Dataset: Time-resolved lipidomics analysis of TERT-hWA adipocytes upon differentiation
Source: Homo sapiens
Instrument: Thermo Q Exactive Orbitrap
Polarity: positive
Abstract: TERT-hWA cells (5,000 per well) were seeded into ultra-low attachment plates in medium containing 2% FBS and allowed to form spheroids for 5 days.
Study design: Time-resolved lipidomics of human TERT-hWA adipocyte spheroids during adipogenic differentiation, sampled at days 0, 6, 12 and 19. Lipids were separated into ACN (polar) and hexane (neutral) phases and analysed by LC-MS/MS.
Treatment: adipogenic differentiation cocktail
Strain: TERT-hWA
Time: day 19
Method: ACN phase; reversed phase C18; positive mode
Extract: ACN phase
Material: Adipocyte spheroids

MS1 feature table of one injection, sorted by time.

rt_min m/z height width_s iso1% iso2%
0.91 269.136 8.3e5 11 - -
0.91 255.158 4.7e5 24 - -
0.91 429.218 4.4e5 11 - -
0.91 252.217 3.4e5 8 - -
0.91 268.212 3.1e5 16 - -
0.91 384.296 2.8e5 8 - -
0.91 315.178 2.7e5 11 - -
0.91 293.173 2.3e5 14 - -
0.91 277.129 2.1e5 16 - -
0.95 451.165 2.0e6 11 - -
0.95 261.110 1.9e6 11 - -
0.95 265.189 1.9e6 8 - -
0.95 468.192 1.6e6 11 22 -
0.95 473.147 7.6e5 11 - -
0.95 496.223 3.2e5 8 - -
1.00 418.244 1.8e6 8 - -
1.00 299.270 1.6e6 8 - -
1.00 279.094 6.5e5 11 - -
1.00 446.276 5.1e5 8 - -
1.00 379.246 4.8e5 11 - -
1.04 317.136 7.0e5 8 - -
1.04 277.178 5.3e5 11 - -
1.04 272.186 4.3e5 11 - -
1.04 300.217 2.8e5 14 - -
1.04 300.254 2.4e5 11 - -
1.09 437.194 1.8e6 13 28 -
1.09 453.168 1.5e6 13 27 6
1.09 327.008 1.4e6 11 - -
1.09 329.005 1.3e6 11 - -
1.09 372.066 8.8e5 11 - -
1.09 374.063 8.3e5 11 - -
1.09 318.191 7.5e5 11 - -
1.09 623.304 7.3e5 8 - -
1.09 375.337 5.9e5 8 - -
1.09 331.002 4.0e5 11 - -
1.09 361.235 3.3e5 22 20 -
1.09 323.147 3.2e5 8 - -
1.09 340.212 3.1e5 11 - -
1.09 360.088 2.7e5 16 - -
1.09 504.277 2.3e5 8 - -
1.09 346.223 2.3e5 11 - -
1.09 299.183 2.1e5 14 - -
1.13 460.270 2.2e7 11 30 5
1.13 432.239 1.5e7 11 27 4
1.13 415.212 7.1e6 11 27 4
1.13 618.349 8.0e5 8 - -
1.13 446.254 5.5e5 8 28 -
1.13 337.105 4.4e5 8 - -
1.13 271.188 2.8e5 11 - -
1.13 474.285 2.3e5 8 - -
1.22 321.243 4.0e5 16 21 -
1.22 818.454 3.8e5 8 - -
1.22 384.311 3.3e5 16 23 -
1.27 432.252 1.4e7 11 23 3
1.27 387.193 5.9e6 11 20 -
1.27 409.176 3.7e6 11 20 -
1.27 404.220 3.4e6 11 22 -
1.27 425.150 1.3e6 11 22 -
1.27 458.248 5.8e5 8 - -
1.27 375.199 5.3e5 11 23 -
1.27 290.269 4.9e5 14 20 -
1.27 343.296 3.4e5 14 22 -
1.27 324.275 3.0e5 8 - -
1.27 450.202 2.8e5 8 - -
1.27 418.235 2.6e5 8 - -
1.27 307.248 2.5e5 8 - -
1.27 488.315 2.3e5 8 - -
1.31 272.259 5.2e5 14 16 -
1.36 354.285 6.9e6 11 - -
1.36 382.317 8.1e5 8 - -
1.36 372.136 3.9e5 14 18 -
1.36 253.180 2.1e5 11 - -
1.40 304.300 5.6e6 14 22 2
1.40 360.311 2.5e5 14 22 -
1.45 348.239 1.0e6 11 - -
1.45 320.207 1.0e6 8 - -
1.45 325.163 3.6e5 8 - -
1.54 322.238 1.6e6 11 - -
1.54 294.207 1.6e6 11 - -
1.54 388.212 5.6e5 11 22 -
1.54 343.155 2.2e5 11 - -
1.58 311.183 3.3e5 11 - -
1.63 267.196 8.7e5 11 16 -
1.63 313.285 8.3e5 8 - -
1.63 312.254 4.1e5 11 - -
1.63 265.217 2.1e5 11 - -
1.67 358.202 4.4e6 11 23 3
1.67 313.144 2.3e6 11 20 -
1.67 335.126 8.8e5 11 20 -
1.67 351.100 4.1e5 11 - -
1.72 357.148 3.0e5 13 20 -
1.85 267.172 3.7e6 13 13 -
1.85 312.230 1.5e6 13 15 -
1.85 463.344 2.4e5 11 57 -
1.85 548.347 2.2e5 8 - -
1.85 533.385 2.1e5 11 - -
1.90 279.160 2.6e7 11 17 2
1.90 324.217 2.0e7 11 20 2
1.90 301.141 9.1e6 11 18 2
1.90 317.115 1.1e6 11 20 -
